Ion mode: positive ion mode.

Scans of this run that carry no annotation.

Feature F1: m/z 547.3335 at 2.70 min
ion 547.3303: 100 / ion 545.2536: 8 / ion 545.1990: 36 / ion 471.1050: 9 / ion 451.1681: 8 / ion 424.1131: 9 / ion 371.2304: 8 / ion 309.1902: 8 / ion 307.1561: 11 / ion 267.1488: 8 / ion 265.1696: 16 / ion 259.0917: 12 / ion 221.1317: 18 / ion 177.1157: 44 / ion 133.0844: 58 / ion 90.0619: 8 / ion 89.0582: 59 / ion 87.0427: 18

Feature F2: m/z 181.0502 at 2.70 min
ion 181.0509: 100 / ion 172.0272: 5 / ion 168.0737: 4 / ion 163.1345: 8 / ion 160.0641: 5 / ion 159.0644: 4 / ion 151.0685: 6 / ion 142.0253: 12 / ion 140.0676: 5 / ion 138.0300: 11 / ion 136.0816: 4 / ion 129.0475: 4 / ion 123.0401: 5 / ion 111.0434: 9 / ion 107.0774: 6 / ion 95.0476: 5 / ion 93.0672: 6 / ion 89.0581: 7

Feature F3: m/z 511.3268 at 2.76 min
ion 511.3282: 3 / ion 509.2553: 3 / ion 494.2135: 3 / ion 482.7000: 3 / ion 423.0775: 3 / ion 417.1368: 4 / ion 347.1130: 4 / ion 343.1055: 3 / ion 321.0983: 3 / ion 268.1591: 18 / ion 267.1579: 100 / ion 267.0786: 3 / ion 237.1593: 3 / ion 235.0871: 6 / ion 197.0473: 3 / ion 184.0322: 3 / ion 181.0509: 12 / ion 153.0119: 3

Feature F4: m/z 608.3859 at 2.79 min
ion 608.3899: 100 / ion 592.3650: 17 / ion 591.3585: 68 / ion 373.0714: 11 / ion 365.1955: 13 / ion 350.9161: 10 / ion 325.1954: 10 / ion 309.1662: 15 / ion 308.1683: 10 / ion 307.0710: 15 / ion 286.0575: 10 / ion 283.1233: 10 / ion 261.0405: 10 / ion 254.2685: 11 / ion 242.0299: 10 / ion 177.1302: 13 / ion 133.0853: 41 / ion 89.0571: 21

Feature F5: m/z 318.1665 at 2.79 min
ion 318.1678: 100 / ion 316.1548: 13 / ion 299.1472: 9 / ion 295.0536: 8 / ion 293.0891: 8 / ion 273.1237: 13 / ion 252.0988: 9 / ion 251.0911: 8 / ion 229.0057: 8 / ion 218.7763: 9 / ion 208.0772: 8 / ion 199.0974: 6 / ion 189.0337: 7 / ion 181.1106: 9 / ion 181.0556: 10 / ion 173.0038: 6 / ion 163.0699: 6 / ion 113.0619: 8

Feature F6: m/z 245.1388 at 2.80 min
ion 245.1358: 100 / ion 227.1191: 18 / ion 223.0889: 8 / ion 215.1039: 6 / ion 207.0956: 7 / ion 201.0480: 10 / ion 191.1200: 5 / ion 190.1284: 11 / ion 189.1113: 8 / ion 181.0031: 6 / ion 171.1025: 4 / ion 163.1151: 9 / ion 153.0948: 5 / ion 153.0333: 7 / ion 143.1078: 5 / ion 125.0954: 16 / ion 97.0985: 7 / ion 83.0844: 26

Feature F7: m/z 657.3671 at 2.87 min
ion 657.3706: 100 / ion 654.4171: 2 / ion 555.1635: 2 / ion 552.3412: 1 / ion 526.1933: 1 / ion 511.1624: 1 / ion 498.5379: 1 / ion 481.2822: 1 / ion 460.0875: 1 / ion 459.1056: 2 / ion 405.1643: 2 / ion 308.0526: 2 / ion 300.0422: 2 / ion 285.1295: 2 / ion 252.0510: 1 / ion 251.0801: 2 / ion 151.0346: 1 / ion 144.1037: 1

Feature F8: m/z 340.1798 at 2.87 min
ion 340.1801: 100 / ion 338.1223: 10 / ion 317.0905: 7 / ion 292.9000: 9 / ion 284.1016: 6 / ion 262.1499: 6 / ion 259.0203: 7 / ion 203.1105: 5 / ion 197.1136: 7 / ion 186.0698: 6 / ion 185.9537: 8 / ion 182.0846: 6 / ion 181.0559: 13 / ion 165.0813: 9 / ion 155.1101: 5 / ion 149.0939: 8 / ion 137.0501: 6 / ion 136.0133: 10

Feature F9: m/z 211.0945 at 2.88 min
ion 211.0955: 100 / ion 209.1027: 6 / ion 200.0902: 5 / ion 192.0757: 14 / ion 192.0434: 8 / ion 187.0276: 6 / ion 186.0253: 7 / ion 180.0577: 5 / ion 178.0083: 7 / ion 170.0145: 6 / ion 151.0360: 6 / ion 150.1369: 6 / ion 137.0945: 6 / ion 121.0639: 7 / ion 121.0272: 8 / ion 120.0915: 5 / ion 99.0435: 7 / ion 93.0189: 7

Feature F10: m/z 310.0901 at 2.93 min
ion 310.0888: 100 / ion 308.1589: 62 / ion 290.1758: 50 / ion 289.0722: 72 / ion 278.0513: 44 / ion 277.1813: 46 / ion 267.2183: 44 / ion 263.0801: 59 / ion 245.0732: 64 / ion 237.0442: 42 / ion 235.0968: 51 / ion 222.0380: 51 / ion 193.0482: 67 / ion 181.0478: 42 / ion 167.0683: 80 / ion 155.0343: 47 / ion 154.0577: 51 / ion 81.0335: 46

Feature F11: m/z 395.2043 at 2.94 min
ion 395.2061: 100 / ion 393.1875: 16 / ion 387.0807: 3 / ion 375.1617: 3 / ion 371.1060: 3 / ion 370.1772: 3 / ion 259.0912: 3 / ion 253.0912: 2 / ion 219.1037: 2 / ion 217.0878: 3 / ion 211.0958: 6 / ion 205.9643: 3 / ion 205.1318: 3 / ion 167.0712: 17 / ion 166.0843: 3 / ion 93.0694: 3 / ion 91.0302: 3 / ion 81.0708: 3

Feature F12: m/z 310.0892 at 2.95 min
ion 308.1538: 100 / ion 263.0801: 21 / ion 254.9937: 18 / ion 250.1915: 19 / ion 246.0744: 17 / ion 245.0739: 29 / ion 237.0284: 17 / ion 227.0220: 17 / ion 219.0425: 15 / ion 209.1146: 28 / ion 181.0931: 15 / ion 169.0629: 17 / ion 167.0747: 20 / ion 163.0368: 18 / ion 147.0433: 17 / ion 109.0658: 15 / ion 105.0686: 14 / ion 99.0472: 17

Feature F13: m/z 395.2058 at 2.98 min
ion 395.2060: 100 / ion 393.1899: 10 / ion 370.1913: 5 / ion 328.0913: 7 / ion 326.0098: 6 / ion 311.1319: 5 / ion 305.0938: 4 / ion 286.0707: 5 / ion 265.0905: 4 / ion 264.0278: 5 / ion 213.1536: 5 / ion 203.0495: 5 / ion 199.0992: 6 / ion 175.0066: 6 / ion 167.0730: 7 / ion 143.0754: 5 / ion 107.0474: 4 / ion 106.0668: 6

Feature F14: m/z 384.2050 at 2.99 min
ion 384.2052: 100 / ion 365.1903: 4 / ion 340.1402: 4 / ion 336.1772: 5 / ion 321.0336: 4 / ion 299.0180: 5 / ion 278.1209: 5 / ion 263.1080: 3 / ion 244.9786: 4 / ion 225.1083: 5 / ion 209.0857: 4 / ion 205.1372: 3 / ion 199.0448: 4 / ion 191.1474: 5 / ion 167.0729: 7 / ion 139.0777: 4 / ion 129.0720: 5 / ion 107.0693: 3

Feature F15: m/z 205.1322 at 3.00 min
ion 205.1324: 100 / ion 196.1277: 9 / ion 191.0639: 3 / ion 190.0611: 4 / ion 186.9924: 5 / ion 181.0516: 7 / ion 178.1197: 43 / ion 176.0711: 3 / ion 175.0405: 4 / ion 173.0584: 7 / ion 167.0424: 4 / ion 161.0938: 4 / ion 159.0588: 5 / ion 156.0829: 4 / ion 145.0650: 6 / ion 143.0871: 4 / ion 138.0547: 4 / ion 95.0469: 5

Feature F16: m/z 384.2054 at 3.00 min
ion 384.2047: 100 / ion 382.2205: 7 / ion 381.7045: 11 / ion 381.2288: 6 / ion 365.0174: 6 / ion 361.1783: 6 / ion 352.0169: 7 / ion 331.2150: 9 / ion 324.1005: 6 / ion 261.7596: 9 / ion 237.0217: 6 / ion 225.1500: 7 / ion 223.1630: 6 / ion 205.1293: 6 / ion 167.0877: 6 / ion 151.0497: 10 / ion 96.0885: 6 / ion 89.0620: 10

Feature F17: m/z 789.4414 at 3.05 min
ion 789.4489: 100 / ion 729.1323: 6 / ion 657.7084: 6 / ion 607.2389: 8 / ion 575.7018: 6 / ion 572.1490: 6 / ion 555.1470: 6 / ion 540.0115: 9 / ion 453.1490: 6 / ion 451.0923: 6 / ion 379.0353: 6 / ion 338.0003: 9 / ion 324.1798: 5 / ion 293.0695: 6 / ion 261.0261: 6 / ion 251.0826: 8 / ion 169.0075: 6 / ion 134.0897: 10

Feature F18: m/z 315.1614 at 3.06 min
ion 306.1384: 7 / ion 298.1499: 12 / ion 297.1502: 22 / ion 237.7679: 7 / ion 213.0832: 8 / ion 191.1109: 13 / ion 177.0934: 17 / ion 167.1078: 8 / ion 160.9905: 9 / ion 151.0782: 11 / ion 149.0594: 11 / ion 134.0664: 15 / ion 133.0654: 90 / ion 121.1035: 9 / ion 121.0639: 9 / ion 108.0519: 15 / ion 107.0484: 100 / ion 105.0686: 8

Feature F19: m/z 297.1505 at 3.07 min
ion 281.1772: 8 / ion 280.1936: 9 / ion 278.1109: 12 / ion 259.0882: 9 / ion 229.0774: 12 / ion 220.0812: 7 / ion 215.1467: 8 / ion 203.0867: 8 / ion 195.0629: 9 / ion 191.9742: 13 / ion 191.1404: 7 / ion 191.1082: 11 / ion 189.0709: 7 / ion 177.0924: 7 / ion 133.0653: 100 / ion 125.0962: 11 / ion 123.0359: 8 / ion 107.0505: 16

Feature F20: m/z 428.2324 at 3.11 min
ion 428.2344: 100 / ion 426.2101: 5 / ion 425.7314: 9 / ion 381.0023: 5 / ion 378.1794: 5 / ion 360.0860: 5 / ion 341.3786: 6 / ion 336.0138: 5 / ion 279.1252: 7 / ion 263.0103: 6 / ion 248.9860: 5 / ion 245.0190: 5 / ion 237.0090: 7 / ion 232.0594: 5 / ion 201.0454: 5 / ion 165.0955: 5 / ion 116.9821: 6 / ion 89.0584: 6

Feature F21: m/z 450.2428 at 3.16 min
ion 450.2441: 100 / ion 447.7362: 9 / ion 447.2327: 6 / ion 439.2535: 8 / ion 349.0822: 5 / ion 338.0734: 6 / ion 324.1370: 6 / ion 288.0659: 6 / ion 283.1701: 9 / ion 274.1249: 9 / ion 251.1480: 7 / ion 225.1107: 7 / ion 205.0548: 8 / ion 202.9945: 6 / ion 185.0708: 8 / ion 144.0764: 10 / ion 129.1033: 5 / ion 89.0420: 6

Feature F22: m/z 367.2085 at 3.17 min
ion 367.2110: 100 / ion 365.2291: 11 / ion 365.1936: 23 / ion 365.1517: 7 / ion 349.2039: 7 / ion 327.1042: 4 / ion 309.1604: 7 / ion 286.0784: 5 / ion 254.9279: 4 / ion 251.1284: 38 / ion 247.1691: 4 / ion 201.0309: 4 / ion 195.1053: 5 / ion 190.9896: 4 / ion 190.0944: 5 / ion 165.0841: 5 / ion 133.0928: 6 / ion 133.0455: 5

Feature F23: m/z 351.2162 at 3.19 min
ion 351.2136: 100 / ion 349.1963: 9 / ion 346.7206: 5 / ion 345.1430: 4 / ion 343.1308: 5 / ion 341.1015: 6 / ion 340.0077: 4 / ion 335.2386: 4 / ion 334.1719: 5 / ion 333.2072: 8 / ion 327.1329: 7 / ion 317.0996: 5 / ion 301.1263: 4 / ion 243.9330: 4 / ion 241.0796: 4 / ion 215.0161: 4 / ion 181.0519: 5 / ion 167.0699: 4

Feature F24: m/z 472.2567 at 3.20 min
ion 472.2583: 100 / ion 470.7479: 3 / ion 470.2494: 9 / ion 469.2549: 8 / ion 413.1990: 3 / ion 406.6711: 4 / ion 406.0027: 3 / ion 404.9881: 4 / ion 399.1663: 6 / ion 340.0425: 3 / ion 338.9658: 3 / ion 267.0872: 4 / ion 254.1415: 4 / ion 166.0871: 7 / ion 144.0733: 3 / ion 142.0928: 3 / ion 133.0807: 4 / ion 89.0614: 6

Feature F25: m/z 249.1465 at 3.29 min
ion 249.1463: 100 / ion 243.1077: 3 / ion 235.0576: 4 / ion 230.0973: 3 / ion 221.1181: 4 / ion 220.1024: 4 / ion 215.1364: 4 / ion 209.0040: 4 / ion 203.0101: 5 / ion 198.0413: 3 / ion 194.0359: 3 / ion 189.9963: 5 / ion 177.0020: 3 / ion 169.0205: 4 / ion 164.0924: 3 / ion 159.0673: 3 / ion 156.0120: 4 / ion 127.0804: 5

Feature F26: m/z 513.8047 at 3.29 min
ion 401.7112: 79 / ion 398.4090: 62 / ion 370.1121: 76 / ion 357.1483: 74 / ion 329.9620: 83 / ion 328.1331: 64 / ion 323.0156: 69 / ion 273.1138: 69 / ion 272.9296: 62 / ion 262.1254: 79 / ion 249.1530: 79 / ion 231.1200: 76 / ion 191.1445: 98 / ion 147.0861: 81 / ion 141.0900: 74 / ion 139.0102: 71 / ion 135.0961: 60 / ion 133.0830: 100

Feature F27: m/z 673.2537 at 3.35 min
ion 670.3574: 10 / ion 641.0100: 12 / ion 593.0093: 8 / ion 581.7205: 8 / ion 477.1288: 8 / ion 421.1704: 14 / ion 343.0982: 25 / ion 332.2840: 7 / ion 331.1526: 18 / ion 314.0992: 7 / ion 313.0898: 18 / ion 235.1121: 8 / ion 189.0743: 9 / ion 182.0493: 11 / ion 181.0518: 100 / ion 169.0472: 8 / ion 151.0376: 14 / ion 137.0624: 10

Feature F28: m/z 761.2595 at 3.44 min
ion 758.3141: 7 / ion 698.2509: 7 / ion 479.1360: 6 / ion 407.2007: 6 / ion 401.1579: 13 / ion 385.1653: 6 / ion 383.1412: 10 / ion 366.9256: 8 / ion 352.2364: 11 / ion 343.0984: 22 / ion 323.0039: 7 / ion 282.8074: 6 / ion 265.1100: 26 / ion 205.0856: 22 / ion 199.0619: 19 / ion 182.0547: 11 / ion 181.0500: 100 / ion 151.1115: 7

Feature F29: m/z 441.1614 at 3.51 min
ion 439.2661: 95 / ion 439.2260: 100 / ion 439.1425: 61 / ion 418.6695: 52 / ion 399.4755: 48 / ion 389.1263: 54 / ion 361.9919: 43 / ion 354.0286: 59 / ion 241.0807: 43 / ion 234.0446: 48 / ion 198.0567: 55 / ion 192.0011: 59 / ion 171.1082: 43 / ion 168.9722: 45 / ion 165.0938: 61 / ion 147.0657: 54 / ion 140.9944: 48 / ion 125.0686: 43

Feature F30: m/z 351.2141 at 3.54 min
ion 351.2166: 100 / ion 349.1950: 11 / ion 333.2145: 4 / ion 327.9595: 3 / ion 300.9859: 4 / ion 268.0562: 4 / ion 248.0711: 3 / ion 241.0795: 3 / ion 232.0772: 4 / ion 223.1285: 4 / ion 211.1313: 3 / ion 203.0950: 3 / ion 203.0081: 3 / ion 202.1571: 4 / ion 184.0519: 5 / ion 157.1226: 5 / ion 153.0850: 3 / ion 123.0430: 3

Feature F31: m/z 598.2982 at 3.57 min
ion 598.2941: 73 / ion 596.3135: 12 / ion 595.3713: 12 / ion 595.3384: 11 / ion 595.3054: 10 / ion 529.2072: 13 / ion 505.2309: 12 / ion 440.1942: 10 / ion 425.1338: 10 / ion 379.1362: 9 / ion 315.0316: 10 / ion 290.1813: 10 / ion 286.2593: 11 / ion 193.1606: 10 / ion 185.0775: 15 / ion 184.0746: 100 / ion 151.0427: 9 / ion 109.0673: 12

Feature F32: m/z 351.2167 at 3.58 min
ion 351.2138: 100 / ion 349.1958: 13 / ion 333.2018: 2 / ion 315.1959: 2 / ion 269.9165: 2 / ion 266.1311: 2 / ion 254.0715: 2 / ion 247.9374: 2 / ion 237.1888: 2 / ion 234.1049: 2 / ion 219.0783: 2 / ion 216.1587: 2 / ion 211.1318: 4 / ion 210.0181: 2 / ion 171.2198: 2 / ion 145.0701: 3 / ion 121.0642: 3 / ion 99.0221: 2

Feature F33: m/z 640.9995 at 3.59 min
ion 641.0041: 100 / ion 638.3111: 20 / ion 637.9744: 18 / ion 635.8806: 21 / ion 602.0140: 44 / ion 569.2491: 18 / ion 560.6491: 17 / ion 543.7987: 17 / ion 459.0298: 22 / ion 402.0192: 20 / ion 348.9515: 18 / ion 345.1798: 20 / ion 339.1120: 20 / ion 314.0913: 19 / ion 308.0349: 30 / ion 303.1737: 23 / ion 271.0330: 16 / ion 148.0023: 26

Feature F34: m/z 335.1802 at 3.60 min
ion 335.1836: 100 / ion 333.1974: 13 / ion 333.1629: 5 / ion 299.1838: 10 / ion 291.0987: 7 / ion 282.0751: 8 / ion 259.0455: 7 / ion 241.1149: 7 / ion 239.0569: 6 / ion 236.0007: 6 / ion 219.1533: 6 / ion 215.1304: 7 / ion 203.0570: 6 / ion 191.1166: 5 / ion 163.0794: 9 / ion 143.1048: 7 / ion 131.0410: 11 / ion 121.0618: 5

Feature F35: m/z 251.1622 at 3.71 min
ion 251.1633: 100 / ion 236.9523: 5 / ion 234.1532: 3 / ion 233.1538: 3 / ion 223.0957: 4 / ion 221.0453: 4 / ion 213.0424: 3 / ion 212.0364: 5 / ion 207.0740: 4 / ion 206.1165: 3 / ion 198.9605: 4 / ion 171.0216: 3 / ion 170.1035: 3 / ion 169.1168: 3 / ion 165.9954: 3 / ion 159.1045: 3 / ion 115.0332: 4 / ion 93.0661: 3

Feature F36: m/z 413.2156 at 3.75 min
ion 413.2126: 100 / ion 411.1874: 11 / ion 410.1856: 10 / ion 397.1921: 8 / ion 393.2859: 8 / ion 313.1331: 10 / ion 305.0453: 9 / ion 292.2308: 8 / ion 286.0220: 10 / ion 285.1812: 8 / ion 235.0824: 7 / ion 218.0421: 9 / ion 199.0275: 7 / ion 195.0980: 9 / ion 191.0260: 8 / ion 182.1122: 11 / ion 165.0495: 9 / ion 123.0716: 9

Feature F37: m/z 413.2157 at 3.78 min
ion 413.2116: 100 / ion 411.2864: 7 / ion 411.2255: 8 / ion 393.1674: 8 / ion 369.0920: 8 / ion 300.1228: 12 / ion 260.0601: 8 / ion 249.0742: 8 / ion 245.1387: 7 / ion 231.1248: 8 / ion 223.1529: 7 / ion 219.0284: 8 / ion 217.1459: 8 / ion 184.0779: 7 / ion 167.0801: 10 / ion 159.1101: 6 / ion 123.0797: 7 / ion 109.0618: 9

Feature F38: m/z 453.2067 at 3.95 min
ion 453.2078: 100 / ion 451.2685: 90 / ion 451.1964: 7 / ion 446.1388: 7 / ion 424.0536: 8 / ion 398.0780: 6 / ion 393.2390: 7 / ion 344.3404: 7 / ion 335.1907: 10 / ion 309.1617: 13 / ion 307.1772: 7 / ion 293.1507: 8 / ion 291.1692: 7 / ion 249.0236: 6 / ion 235.0840: 7 / ion 222.0146: 6 / ion 187.0920: 7 / ion 107.0875: 8

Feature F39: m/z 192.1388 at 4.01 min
ion 192.1400: 100 / ion 188.9734: 6 / ion 188.0088: 12 / ion 173.0891: 8 / ion 172.0359: 9 / ion 157.0697: 6 / ion 139.0365: 15 / ion 135.0502: 15 / ion 119.0513: 17 / ion 100.0758: 7

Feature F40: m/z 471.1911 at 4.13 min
ion 471.1908: 100 / ion 468.1982: 10 / ion 422.0835: 9 / ion 412.0150: 9 / ion 401.0625: 9 / ion 326.1566: 9 / ion 316.9130: 11 / ion 301.0974: 21 / ion 299.0947: 12 / ion 263.0791: 31 / ion 245.0752: 35 / ion 244.0148: 8 / ion 239.1825: 11 / ion 227.0571: 15 / ion 217.8729: 9 / ion 166.0942: 9 / ion 163.9614: 10 / ion 151.0979: 10

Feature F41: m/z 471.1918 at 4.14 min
ion 471.1902: 100 / ion 469.3072: 12 / ion 468.2377: 10 / ion 432.0399: 9 / ion 425.1115: 9 / ion 412.0180: 10 / ion 349.1523: 8 / ion 288.6887: 9 / ion 281.0876: 10 / ion 263.0883: 27 / ion 246.0690: 8 / ion 245.0700: 26 / ion 243.9394: 10 / ion 230.0443: 11 / ion 227.0575: 14 / ion 195.1334: 8 / ion 161.0944: 9 / ion 82.0634: 8

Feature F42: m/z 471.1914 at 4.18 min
ion 471.1883: 100 / ion 398.1531: 7 / ion 319.0978: 10 / ion 301.1338: 9 / ion 301.0899: 21 / ion 297.0609: 7 / ion 293.1878: 7 / ion 284.1681: 7 / ion 283.0868: 15 / ion 281.1020: 7 / ion 263.0845: 11 / ion 246.0742: 8 / ion 245.0679: 31 / ion 231.1288: 12 / ion 227.0563: 17 / ion 193.1431: 7 / ion 163.0401: 7 / ion 135.1148: 7

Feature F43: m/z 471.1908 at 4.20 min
ion 471.1917: 100 / ion 469.1377: 4 / ion 453.2054: 4 / ion 452.1277: 4 / ion 401.0462: 4 / ion 381.7144: 4 / ion 377.0203: 4 / ion 302.1026: 6 / ion 301.0909: 11 / ion 284.0988: 5 / ion 263.0842: 17 / ion 246.0704: 5 / ion 245.0675: 26 / ion 233.1215: 4 / ion 227.0582: 9 / ion 185.1382: 5 / ion 177.9808: 5 / ion 149.0835: 4

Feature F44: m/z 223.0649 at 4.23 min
ion 223.0630: 100 / ion 211.0513: 21 / ion 211.0087: 15 / ion 209.0168: 24 / ion 208.9858: 18 / ion 207.0341: 39 / ion 200.9737: 18 / ion 197.9722: 20 / ion 197.0085: 15 / ion 191.0069: 44 / ion 171.0130: 14 / ion 170.0465: 14 / ion 170.0217: 27

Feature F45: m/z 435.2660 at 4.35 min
ion 433.2565: 100 / ion 424.0572: 20 / ion 418.2783: 19 / ion 417.2583: 42 / ion 416.2465: 21 / ion 414.7768: 19 / ion 411.9857: 25 / ion 379.2212: 21 / ion 375.2186: 30 / ion 373.1248: 28 / ion 354.6768: 22 / ion 328.1427: 20 / ion 324.1622: 30 / ion 299.1226: 19 / ion 227.0623: 28 / ion 210.1027: 20 / ion 193.1234: 25 / ion 87.0418: 21

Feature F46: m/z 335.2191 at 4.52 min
ion 335.2211: 100 / ion 333.2044: 14 / ion 333.1430: 12 / ion 324.1392: 8 / ion 305.1516: 7 / ion 301.0351: 6 / ion 298.0625: 9 / ion 288.1528: 8 / ion 268.1915: 10 / ion 257.1097: 7 / ion 243.0791: 11 / ion 233.0412: 12 / ion 203.0909: 8 / ion 193.1220: 11 / ion 175.1079: 7 / ion 173.1281: 11 / ion 109.0647: 6 / ion 79.0517: 8

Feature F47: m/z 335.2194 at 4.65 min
ion 335.2159: 100 / ion 333.1918: 8 / ion 328.1526: 11 / ion 317.2076: 7 / ion 310.9069: 7 / ion 306.1318: 7 / ion 302.2519: 7 / ion 301.0945: 7 / ion 285.1311: 7 / ion 246.2078: 8 / ion 223.1068: 12 / ion 153.0944: 8 / ion 141.1248: 9 / ion 123.1162: 6 / ion 109.1045: 10 / ion 89.0562: 7 / ion 81.0492: 10 / ion 81.0336: 9

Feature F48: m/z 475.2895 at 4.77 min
ion 475.2849: 100 / ion 473.3155: 8 / ion 473.2750: 5 / ion 416.6611: 5 / ion 409.3412: 5 / ion 397.1339: 5 / ion 373.2100: 5 / ion 367.4505: 5 / ion 342.0576: 6 / ion 331.1772: 5 / ion 312.1642: 5 / ion 292.9934: 5 / ion 287.2221: 5 / ion 243.2133: 6 / ion 219.0931: 5 / ion 190.1653: 5 / ion 163.0732: 5 / ion 129.1005: 6

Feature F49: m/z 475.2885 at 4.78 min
ion 475.2919: 100 / ion 473.2766: 9 / ion 456.3102: 8 / ion 456.2732: 9 / ion 454.1154: 7 / ion 415.2921: 8 / ion 415.1642: 7 / ion 373.9937: 8 / ion 358.2045: 10 / ion 318.1809: 7 / ion 283.1306: 7 / ion 265.9446: 7 / ion 239.1566: 9 / ion 237.0162: 12 / ion 210.0711: 10 / ion 175.1419: 8 / ion 151.0382: 11 / ion 122.0951: 10

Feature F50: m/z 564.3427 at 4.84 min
ion 564.3387: 38 / ion 561.3516: 100 / ion 543.3138: 25 / ion 543.0740: 19 / ion 526.3361: 19 / ion 485.1097: 22 / ion 476.9912: 25 / ion 447.2772: 20 / ion 394.0623: 19 / ion 387.2376: 44 / ion 379.1400: 21 / ion 361.2398: 25 / ion 355.9112: 21 / ion 282.1920: 21 / ion 279.0859: 18 / ion 237.0087: 18 / ion 189.1058: 17 / ion 175.0974: 29

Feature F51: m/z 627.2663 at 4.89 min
ion 625.3152: 8 / ion 625.0298: 16 / ion 624.9711: 8 / ion 624.0316: 100 / ion 623.0259: 21 / ion 622.0325: 6 / ion 592.3060: 7 / ion 571.3859: 6 / ion 546.1437: 7 / ion 457.1510: 7 / ion 453.1758: 9 / ion 440.1749: 7 / ion 416.9623: 7 / ion 413.9677: 7 / ion 375.3619: 8 / ion 263.0777: 17 / ion 245.9385: 7 / ion 227.1307: 11

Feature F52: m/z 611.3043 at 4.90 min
ion 611.3134: 100 / ion 609.3259: 13 / ion 608.0296: 7 / ion 593.3713: 9 / ion 581.2900: 7 / ion 578.0125: 11 / ion 468.6902: 8 / ion 460.2008: 7 / ion 424.2007: 12 / ion 423.1931: 9 / ion 418.1965: 8 / ion 393.9733: 9 / ion 344.1098: 12 / ion 342.9858: 8 / ion 315.9636: 6 / ion 270.0370: 9 / ion 226.0434: 6 / ion 178.0371: 7

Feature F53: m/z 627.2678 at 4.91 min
ion 627.2736: 27 / ion 625.0221: 11 / ion 624.3042: 8 / ion 624.0334: 100 / ion 623.0244: 18 / ion 542.0098: 10 / ion 402.2013: 8 / ion 387.0293: 7 / ion 288.9518: 10 / ion 287.9556: 9 / ion 265.0915: 7 / ion 247.9320: 15 / ion 246.9248: 8 / ion 245.9398: 8 / ion 241.0976: 8 / ion 220.1533: 7 / ion 191.0844: 8 / ion 126.0987: 7

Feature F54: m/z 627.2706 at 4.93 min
ion 627.2697: 33 / ion 625.0398: 21 / ion 624.3152: 7 / ion 624.0331: 100 / ion 623.9583: 12 / ion 623.0442: 12 / ion 622.0294: 7 / ion 541.0394: 8 / ion 433.0731: 7 / ion 353.9390: 7 / ion 333.1798: 9 / ion 294.0641: 6 / ion 285.9526: 7 / ion 263.0697: 8 / ion 245.0689: 11 / ion 245.0439: 7 / ion 234.0810: 8 / ion 201.0185: 7

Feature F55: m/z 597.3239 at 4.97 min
ion 597.3195: 100 / ion 595.3212: 17 / ion 595.2551: 6 / ion 583.3129: 5 / ion 574.3725: 5 / ion 497.6013: 6 / ion 467.1922: 6 / ion 463.1064: 5 / ion 453.1468: 5 / ion 437.2290: 7 / ion 373.1470: 5 / ion 259.0733: 5 / ion 227.1196: 6 / ion 224.1231: 5 / ion 197.0947: 6 / ion 189.1218: 8 / ion 182.0656: 5 / ion 121.0668: 5

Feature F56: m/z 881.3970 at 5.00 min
ion 469.1996: 7 / ion 468.2002: 28 / ion 467.1938: 100 / ion 438.1943: 15 / ion 437.1957: 61 / ion 408.1786: 5

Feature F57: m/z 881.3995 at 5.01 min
ion 469.2032: 5 / ion 468.2005: 26 / ion 467.1957: 100 / ion 439.2025: 5 / ion 438.2021: 20 / ion 437.1952: 53 / ion 407.1903: 3

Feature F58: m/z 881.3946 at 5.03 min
ion 469.2012: 4 / ion 468.1984: 28 / ion 467.1956: 100 / ion 439.2018: 3 / ion 438.1959: 19 / ion 437.1982: 47 / ion 408.1842: 3 / ion 407.1776: 9

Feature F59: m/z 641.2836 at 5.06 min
ion 639.2791: 49 / ion 638.3708: 32 / ion 625.3162: 32 / ion 608.7805: 36 / ion 533.2120: 37 / ion 471.9930: 32 / ion 471.1891: 100 / ion 455.2749: 47 / ion 453.1806: 53 / ion 417.2472: 32 / ion 377.7148: 32 / ion 268.0663: 36 / ion 248.9763: 39 / ion 245.0716: 81 / ion 228.1405: 49 / ion 227.1273: 54 / ion 227.0578: 42 / ion 171.0347: 33

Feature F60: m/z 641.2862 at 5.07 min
ion 641.2825: 100 / ion 638.3602: 9 / ion 622.0349: 7 / ion 621.3678: 6 / ion 554.6690: 10 / ion 512.1360: 7 / ion 471.1902: 18 / ion 469.2525: 7 / ion 453.1809: 25 / ion 415.1710: 8 / ion 321.1462: 6 / ion 301.0889: 7 / ion 283.1812: 7 / ion 263.0797: 28 / ion 245.0691: 11 / ion 227.1281: 29 / ion 183.1175: 6 / ion 125.0196: 7
